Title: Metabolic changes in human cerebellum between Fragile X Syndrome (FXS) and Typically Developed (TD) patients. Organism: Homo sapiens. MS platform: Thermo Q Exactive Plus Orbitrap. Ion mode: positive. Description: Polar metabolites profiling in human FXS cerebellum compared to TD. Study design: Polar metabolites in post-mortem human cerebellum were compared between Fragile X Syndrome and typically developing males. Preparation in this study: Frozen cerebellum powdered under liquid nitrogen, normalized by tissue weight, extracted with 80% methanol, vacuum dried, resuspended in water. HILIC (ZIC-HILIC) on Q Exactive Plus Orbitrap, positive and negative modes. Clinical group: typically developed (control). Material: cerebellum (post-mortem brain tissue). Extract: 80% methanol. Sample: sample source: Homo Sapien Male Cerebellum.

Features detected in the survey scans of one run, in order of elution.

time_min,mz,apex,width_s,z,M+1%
12.70,133.101,2.7e4,17,-,-
12.72,188.092,4.3e4,7,-,-
12.74,128.071,8.5e4,91,-,-
12.74,222.962,4.1e4,14,-,-
12.74,230.175,2.5e4,6,-,-
12.77,183.102,3.9e4,23,-,-
12.77,330.675,3.9e4,16,-,-
12.77,152.107,3.3e4,22,-,-
12.79,344.059,1.9e5,12,-,-
12.79,302.164,1.5e5,16,2,30
12.79,180.067,3.8e4,55,-,-
12.82,175.110,2.2e5,23,-,-
12.82,367.135,1.8e5,12,-,-
12.82,366.041,4.5e4,7,-,-
12.82,129.055,4.2e4,235,-,-
12.84,714.809,1.0e5,19,-,-
12.84,304.066,6.7e4,9,-,-
12.84,360.033,6.2e4,6,-,-
12.84,714.893,6.0e4,9,-,-
12.84,160.108,3.3e4,20,-,-
12.87,70.066,1.0e5,64,-,-
12.87,134.081,7.5e4,25,-,-
12.87,175.105,6.0e4,22,-,-
12.87,845.764,5.6e4,26,-,-
12.87,518.171,4.4e4,6,-,-
12.89,175.131,8.6e4,23,-,-
12.89,175.194,6.4e4,17,-,-
12.89,175.138,4.7e4,22,-,-
12.89,97.040,4.3e4,13,-,-
12.89,136.087,3.9e4,65,-,-
12.89,187.049,3.8e4,20,-,-
12.89,206.067,3.4e4,13,-,-
12.89,610.184,3.2e4,9,-,-
12.89,219.175,3.2e4,25,-,-
12.91,705.473,1.9e5,29,-,-
12.91,179.090,1.1e5,22,-,-
12.91,212.105,5.3e4,17,-,-
12.91,181.122,3.5e4,25,-,-
12.91,88.079,3.4e4,13,-,-
12.94,651.051,1.6e5,9,-,-
12.94,272.065,1.4e5,20,-,-
12.94,255.016,4.7e4,23,-,-
12.94,152.071,3.5e4,12,-,-
12.96,405.150,2.2e5,14,-,-
12.96,769.424,1.5e5,16,-,-
12.96,406.148,6.9e4,12,-,-
12.96,393.194,6.1e4,14,-,-
12.96,939.846,3.8e4,23,-,-
12.99,705.055,3.2e5,14,3,100
12.99,769.151,2.6e5,17,-,-
12.99,845.965,1.4e5,19,-,-
12.99,175.098,1.2e5,10,-,-
12.99,650.820,8.6e4,19,-,-
12.99,846.366,6.6e4,14,-,-
12.99,387.186,6.4e4,6,-,-
12.99,175.148,6.3e4,13,-,-
12.99,114.103,6.3e4,19,-,-
12.99,427.132,6.0e4,16,-,-
12.99,175.134,5.7e4,13,-,-
12.99,273.063,4.8e4,16,-,-
12.99,545.324,3.0e4,10,-,-
13.01,219.083,2.3e5,23,-,-
13.01,769.515,2.0e5,10,-,-
13.01,175.143,1.7e5,7,-,-
13.01,231.039,1.4e5,20,-,-
13.01,235.057,1.2e5,22,-,-
13.01,846.264,1.1e5,20,-,-
13.01,704.887,1.1e5,17,-,-
13.01,769.697,1.0e5,4,-,-
13.01,407.145,9.3e4,14,-,-
13.01,714.643,7.7e4,30,-,-
13.01,175.043,6.1e4,16,-,-
13.01,175.101,5.7e4,16,-,-
13.01,295.078,5.6e4,14,-,-
13.01,939.737,4.4e4,14,-,-
13.01,297.026,3.7e4,19,-,-
13.01,206.139,3.6e4,131,-,-
13.01,98.060,3.3e4,41,-,-
13.01,117.066,3.2e4,12,-,-
13.03,253.020,1.4e5,22,-,-
13.03,157.108,8.4e4,23,-,-
13.03,274.061,6.2e4,20,-,-
13.03,124.087,5.9e4,180,-,-
13.03,215.073,3.6e4,9,-,-
13.03,174.113,3.5e4,20,-,-
13.03,329.015,3.3e4,14,-,-
13.06,769.333,2.4e5,14,-,-
13.06,704.971,1.7e5,16,-,-
13.06,768.969,1.4e5,19,-,-
13.06,127.098,1.3e5,30,-,-
13.06,650.974,1.2e5,10,-,-
13.06,177.119,5.4e4,22,-,-
13.06,238.115,5.2e4,22,-,-
13.06,233.034,4.8e4,23,-,-
13.06,180.074,4.2e4,14,-,-
13.06,197.154,3.3e4,39,-,-
13.08,769.060,2.6e5,23,-,-
13.08,769.242,2.5e5,17,-,-
13.08,651.128,1.1e5,10,-,-
13.08,122.077,6.4e4,23,-,-
